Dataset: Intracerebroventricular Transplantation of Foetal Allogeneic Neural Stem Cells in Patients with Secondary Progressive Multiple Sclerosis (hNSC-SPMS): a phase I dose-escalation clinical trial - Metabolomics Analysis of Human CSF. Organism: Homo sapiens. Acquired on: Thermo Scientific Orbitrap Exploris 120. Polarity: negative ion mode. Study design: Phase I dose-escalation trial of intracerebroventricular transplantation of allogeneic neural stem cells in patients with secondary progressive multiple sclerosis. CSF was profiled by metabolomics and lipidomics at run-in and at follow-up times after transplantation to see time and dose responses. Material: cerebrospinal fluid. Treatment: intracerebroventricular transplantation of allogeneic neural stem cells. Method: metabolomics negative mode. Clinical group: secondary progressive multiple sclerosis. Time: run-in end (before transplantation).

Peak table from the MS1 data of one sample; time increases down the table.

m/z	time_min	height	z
256.8463	3.63	1.9e5	-
217.8539	3.63	1.5e5	-
862.0745	3.63	1.1e5	-
125.9003	3.63	8.2e5	-
137.8919	3.63	9.2e4	-
134.8649	3.64	8.9e5	-
806.1348	3.64	5.4e5	1
863.0734	3.64	9.5e4	-
861.0741	3.64	1.5e5	-
201.9575	3.64	7.5e4	-
142.0203	3.64	6.9e4	-
179.0350	3.64	6.6e4	-
127.8973	3.65	3.4e5	-
803.1050	3.65	2.0e5	-
138.8602	3.65	1.2e5	-
837.1305	3.65	7.9e4	-
112.0041	3.65	7.5e4	-
171.1390	3.65	6.9e4	-
672.1185	3.65	7.5e5	-
125.8991	3.65	6.4e5	-
115.0037	3.65	3.5e5	-
248.5816	3.65	1.5e5	-
147.9466	3.65	1.4e5	-
392.3094	3.65	1.3e5	-
371.1382	3.65	1.2e5	-
951.2338	3.65	8.3e4	-
118.9269	3.66	1.4e6	-
805.1047	3.66	2.6e5	-
92.0215	3.66	2.5e5	-
535.4131	3.66	1.4e5	-
732.0665	3.66	1.3e5	-
733.0640	3.66	1.2e5	-
103.0401	3.66	1.1e5	-
214.8328	3.66	9.7e4	-
588.3406	3.66	8.9e4	-
284.2676	3.66	8.5e4	-
824.1455	3.66	1.1e6	1
880.0861	3.66	6.1e5	1
859.0909	3.66	4.9e5	1
857.0929	3.66	4.9e5	-
858.0935	3.66	4.6e5	-
821.1165	3.66	4.4e5	-
761.1497	3.66	4.3e5	1
822.1172	3.66	4.0e5	1
443.2421	3.66	3.9e5	-
732.1180	3.66	3.2e5	1
166.9937	3.66	2.5e5	-
653.0886	3.66	1.6e5	-
448.0643	3.66	1.1e5	-
581.1414	3.66	9.6e4	-
879.0855	3.67	6.4e5	-
731.1211	3.67	2.7e5	-
581.0497	3.67	2.5e5	-
92.0254	3.67	2.3e5	-
223.7983	3.67	2.1e5	-
595.1183	3.67	1.6e5	-
678.5524	3.67	1.6e5	-
317.0789	3.67	1.4e5	-
71.0139	3.67	1.3e5	-
150.0127	3.67	2.8e5	-
160.0377	3.67	1.7e5	-
322.0622	3.67	1.4e5	-
93.0189	3.68	3.2e5	-
599.0604	3.68	2.1e5	-
679.5467	3.68	1.4e5	-
467.2866	3.68	9.7e5	-
365.1640	3.68	6.3e5	-
241.0391	3.68	6.1e5	-
701.5941	3.68	5.9e5	-
702.5964	3.68	4.9e5	-
573.1272	3.68	3.7e5	-
523.1341	3.68	3.2e5	-
677.5495	3.68	3.1e5	-
465.1100	3.68	3.0e5	-
753.1026	3.68	2.9e5	-
882.0841	3.68	2.8e5	-
846.2037	3.68	2.8e5	-
300.0435	3.68	2.4e5	-
781.0935	3.68	2.2e5	-
535.4025	3.68	1.9e5	-
169.0345	3.68	1.8e5	-
371.0659	3.68	1.6e5	-
522.0834	3.68	1.6e5	-
201.9575	3.68	1.5e5	-
275.0543	3.68	1.4e6	-
150.0091	3.68	1.4e6	-
298.0464	3.68	1.3e6	-
579.1613	3.68	1.2e6	1
299.0988	3.68	1.1e6	-
299.0264	3.68	6.9e5	-
447.0639	3.68	6.8e5	-
159.9393	3.68	6.3e5	-
315.0579	3.68	5.8e5	-
800.1962	3.68	5.4e5	1
419.1514	3.68	5.4e5	-
226.0615	3.68	5.4e5	-
156.9447	3.68	3.3e5	-
276.0537	3.68	2.2e5	-
180.0336	3.68	2.1e5	-
421.1484	3.68	2.1e5	-
929.1325	3.68	2.1e5	-
581.1039	3.68	1.9e5	-
114.9493	3.68	1.6e5	-
237.0986	3.68	1.3e5	-
465.3075	3.68	1.2e5	-
167.0201	3.68	9.1e4	-
92.0216	3.69	8.3e5	-
373.0452	3.69	7.5e5	1
243.0533	3.69	7.5e5	-
321.0627	3.69	6.3e5	-
74.9908	3.69	6.3e5	-
173.0252	3.69	5.3e5	-
317.0723	3.69	4.2e5	-
576.1614	3.69	3.7e5	-
74.9900	3.69	2.7e5	-
227.0220	3.69	2.7e5	-
227.0588	3.69	2.6e5	-
93.0013	3.69	2.4e5	-
449.0613	3.69	2.0e5	-
221.0667	3.69	1.9e5	-
611.3837	3.69	1.8e5	-
371.1383	3.69	1.8e5	-
94.9808	3.69	1.4e5	-
845.2064	3.69	1.3e5	-
247.0438	3.69	3.7e5	-
99.9258	3.69	3.0e5	-
285.0832	3.69	2.5e5	-
407.2656	3.69	1.7e5	-
136.8631	3.70	3.3e5	-
226.0653	3.70	2.3e5	-
847.2025	3.70	1.8e5	-
277.0514	3.70	5.3e5	-
316.0797	3.70	3.2e5	-
120.0316	3.70	3.1e5	-
617.4821	3.70	2.5e5	-
78.9189	3.71	5.1e5	-
82.9541	3.71	1.9e5	-
423.0740	3.71	1.4e5	-
667.1412	3.71	1.4e6	1
748.1477	3.71	1.3e6	1
505.0512	3.71	1.2e6	1
803.0868	3.71	1.0e6	1
521.0828	3.71	4.2e5	-
745.1177	3.71	4.1e5	1
468.2894	3.71	2.1e5	-
500.0900	3.71	1.1e5	-
655.1231	3.72	3.8e5	-
656.1231	3.72	3.5e5	1
523.0621	3.72	3.5e5	1
655.0682	3.72	1.7e5	1
933.1287	3.72	1.1e5	-
92.0216	3.72	2.8e5	-
112.9551	3.72	1.9e5	-
180.0337	3.72	1.3e5	-
678.1049	3.72	1.1e5	-
824.1453	3.73	5.4e5	1
761.1494	3.73	4.0e5	1
299.0809	3.73	2.3e5	-
931.1310	3.73	2.0e5	-
160.0377	3.73	1.4e5	-
930.1327	3.73	1.3e5	-
879.0853	3.73	5.4e5	1
893.1559	3.73	4.9e5	-
822.1170	3.73	4.3e5	-
858.0937	3.73	3.2e5	1
217.8539	3.73	2.5e5	-
618.4847	3.73	1.8e5	-
731.0664	3.73	1.6e5	-
159.9425	3.73	1.2e5	-
574.1087	3.73	1.2e5	-
501.0870	3.73	1.1e5	-
953.1228	3.73	9.6e4	-
448.0643	3.73	7.4e4	-
719.1492	3.73	1.3e5	-
732.1206	3.73	8.7e4	-
87.0088	3.74	4.7e5	-
857.0924	3.74	2.9e5	-
461.3487	3.74	9.2e4	-
143.0350	3.74	8.7e4	-
821.1163	3.74	4.5e5	-
823.1151	3.74	2.9e5	1
256.8464	3.74	2.6e5	-
367.2154	3.74	2.0e5	-
241.0741	3.74	1.8e5	-
163.0399	3.74	1.6e5	-
207.1058	3.74	1.2e5	-
117.0557	3.74	1.2e5	-
453.2710	3.74	1.1e5	-
781.1152	3.74	8.8e4	-
173.0455	3.74	8.7e4	-
201.0769	3.74	8.3e4	-
130.9313	3.74	8.3e4	-
551.3629	3.74	8.2e4	-
245.1030	3.74	7.3e4	-
341.1740	3.75	5.0e5	-
593.3733	3.75	4.8e5	1
118.9328	3.75	4.7e5	-
248.0799	3.75	3.7e5	-
425.1854	3.75	3.6e5	1
803.1062	3.75	3.5e5	-
804.1072	3.75	3.3e5	1
240.0771	3.75	2.7e5	-
136.8632	3.75	2.3e5	-
581.1405	3.75	1.8e5	-
403.3248	3.75	1.6e5	-
306.1967	3.75	1.3e5	-
536.0984	3.75	1.1e5	-
817.1581	3.75	1.1e5	1
593.4786	3.75	9.1e4	-
443.1415	3.75	8.7e4	-
653.4590	3.75	8.7e4	-
297.1197	3.75	8.6e4	-
337.2362	3.75	8.4e4	-
579.3573	3.75	7.4e4	-
519.3907	3.75	6.8e5	-
417.3405	3.75	6.1e5	1
473.3851	3.75	5.6e5	1
645.1304	3.75	5.0e5	1
507.1215	3.75	4.8e5	1
894.1566	3.75	4.1e5	1
351.2028	3.75	3.9e5	-
685.1155	3.75	3.5e5	1
329.2882	3.75	3.1e5	-
253.2173	3.75	2.7e5	-
449.2945	3.75	2.4e5	1
281.2486	3.75	2.2e5	-
121.0296	3.75	2.1e5	-
535.0983	3.75	1.7e5	-
803.1608	3.75	1.6e5	1
159.0663	3.75	1.5e5	-
722.0929	3.75	1.1e5	-
160.9375	3.75	1.1e5	-
653.1439	3.75	1.1e5	-
351.2210	3.75	9.9e4	-
225.0322	3.75	9.6e4	-
72.9931	3.75	9.5e4	-
465.3074	3.75	9.4e4	-
279.2330	3.75	8.6e4	-
679.5468	3.75	8.3e4	-
609.1997	3.75	8.1e4	-
485.2712	3.75	7.8e4	-
128.0353	3.76	1.4e6	-
593.1224	3.76	4.9e5	1
94.9806	3.76	2.9e5	-
403.3065	3.76	2.8e5	-
170.0071	3.76	2.7e5	-
393.2777	3.76	2.2e5	1
648.1276	3.76	2.0e5	1
371.0659	3.76	1.6e5	-
241.0745	3.76	1.3e5	-
163.0401	3.76	1.3e5	-
140.9861	3.76	1.2e5	-
83.0251	3.76	1.2e5	-
313.1144	3.76	1.0e5	-
161.1004	3.76	1.0e5	-
683.1725	3.76	9.8e4	-
227.0414	3.76	9.3e4	-
102.0197	3.76	9.1e4	-
222.1212	3.76	8.2e4	-
300.0982	3.76	7.8e4	-
535.1349	3.76	7.4e4	-
467.2322	3.76	7.4e4	-
819.1371	3.76	7.2e4	-
267.2330	3.76	6.6e4	-
103.0401	3.76	1.1e6	-
103.0037	3.76	3.6e5	-
216.0626	3.76	2.6e5	-
117.0193	3.76	2.1e5	-
232.9247	3.76	2.1e5	-
241.2173	3.76	2.0e5	-
495.4057	3.76	1.6e5	-
607.2025	3.76	1.5e5	-
93.0206	3.76	1.5e5	-
516.3911	3.76	1.4e5	-
116.0353	3.76	1.4e5	-
202.0470	3.76	1.4e5	-
519.1037	3.76	1.3e5	1
171.0663	3.76	1.3e5	-
818.5920	3.76	1.2e5	1
201.9062	3.76	1.2e5	-
372.2940	3.76	1.2e5	-
231.0874	3.76	1.0e5	-
585.5286	3.76	9.9e4	-
215.0925	3.76	9.4e4	-
522.0836	3.76	9.3e4	-
187.0612	3.76	8.9e4	-
179.0561	3.76	6.9e4	-
445.0847	3.77	5.8e5	1
65.0145	3.77	4.9e5	-
669.1749	3.77	4.4e5	1
129.0557	3.77	3.4e5	-
179.0350	3.77	2.7e5	-
520.3939	3.77	2.4e5	-
174.8871	3.77	2.3e5	-
185.0432	3.77	2.2e5	-
94.9251	3.77	2.0e5	-
75.0088	3.77	1.9e5	-
536.3809	3.77	1.3e5	-
721.0923	3.77	1.2e5	-
171.0276	3.77	1.2e5	-
311.0994	3.77	1.1e5	-
176.8842	3.77	9.8e4	-
617.2311	3.77	9.4e4	-
687.5785	3.77	9.3e4	-
371.1203	3.77	7.4e4	-
236.9923	3.77	7.3e4	-
136.8917	3.77	6.9e5	-
223.7984	3.77	4.0e5	-
92.9280	3.77	3.3e5	-
846.6226	3.77	3.2e5	1
116.9724	3.77	3.1e5	-
147.9465	3.77	2.7e5	-
160.9355	3.77	2.6e5	-
167.8366	3.77	2.4e5	-
871.6916	3.77	1.7e5	1
869.6755	3.77	1.7e5	1
161.9136	3.77	1.1e5	-
132.9002	3.77	1.1e5	-
804.6127	3.77	9.2e4	-
185.0819	3.77	7.9e4	-
743.1940	3.77	7.2e4	-
221.8005	3.77	3.4e5	-
655.1593	3.77	2.9e5	1
212.8347	3.77	2.4e5	-
214.8329	3.77	2.3e5	1
225.7959	3.77	2.1e5	-
169.8337	3.77	1.9e5	-
149.9447	3.77	1.5e5	-
595.1197	3.77	1.5e5	-
100.9336	3.77	1.1e5	-
103.9567	3.77	8.2e4	-
173.0819	3.78	2.3e5	-
208.9346	3.78	2.1e5	-
170.8333	3.78	1.8e5	-
145.0507	3.78	1.4e5	-
245.8450	3.78	1.3e5	-
247.8429	3.78	9.7e4	-
403.2702	3.78	9.0e4	-
210.9314	3.78	7.0e4	-
126.9647	3.78	5.6e5	-
187.0976	3.78	2.4e5	-
164.9287	3.78	7.2e4	-
521.1373	3.79	1.2e6	1
235.9737	3.79	4.0e5	-
256.2363	3.79	3.7e5	-
136.8633	3.79	1.6e5	-
524.1340	3.79	8.8e4	-
224.8035	3.79	6.7e4	-
146.9831	3.79	6.7e4	-
201.0255	3.79	1.1e6	1
217.0031	3.79	6.8e5	-
234.9758	3.79	6.0e5	-
146.9660	3.79	3.2e5	-
223.0206	3.79	2.7e5	-
236.9713	3.79	2.4e5	-
187.0099	3.79	2.0e5	-
174.0020	3.79	1.8e5	-
305.0232	3.79	1.6e5	-
119.9470	3.79	1.4e5	-
143.0714	3.79	1.4e5	-
283.0286	3.79	1.3e5	-
202.9874	3.79	1.3e5	-
291.0075	3.79	9.7e4	-
209.0043	3.79	9.6e4	-
156.9909	3.80	3.7e5	-
272.8833	3.80	2.5e5	-
149.0608	3.80	2.2e5	-
142.9752	3.80	6.5e4	-
171.1027	3.80	3.5e5	-
274.8793	3.80	2.7e5	-
157.0870	3.80	2.2e5	-
269.2122	3.80	2.0e5	-
242.1761	3.80	1.7e5	-
185.1183	3.80	1.4e5	-
174.9537	3.80	8.8e4	-
200.8929	3.81	1.4e6	-
198.8972	3.81	7.0e5	-
277.8744	3.81	5.5e5	-
118.9242	3.81	4.5e5	-
278.8704	3.81	3.9e5	-
176.9493	3.81	3.1e5	-
201.8928	3.81	1.9e5	-
96.9763	3.81	1.9e5	-
122.9695	3.81	1.7e5	-
93.0207	3.81	1.4e5	-
117.0193	3.81	1.4e5	-
297.2435	3.81	1.2e5	1
202.9289	3.81	1.1e5	-
199.8972	3.81	1.0e5	-
452.2784	3.81	9.2e4	-
199.1340	3.81	7.9e4	-
100.9676	3.81	7.3e4	-
526.3151	3.81	7.3e4	-
285.2072	3.81	6.6e4	-
96.9601	3.81	1.3e6	-
136.8917	3.81	1.0e6	-
98.9720	3.81	9.4e5	-
178.9449	3.81	5.3e5	-
135.8948	3.81	3.7e5	-
180.9406	3.81	3.3e5	-
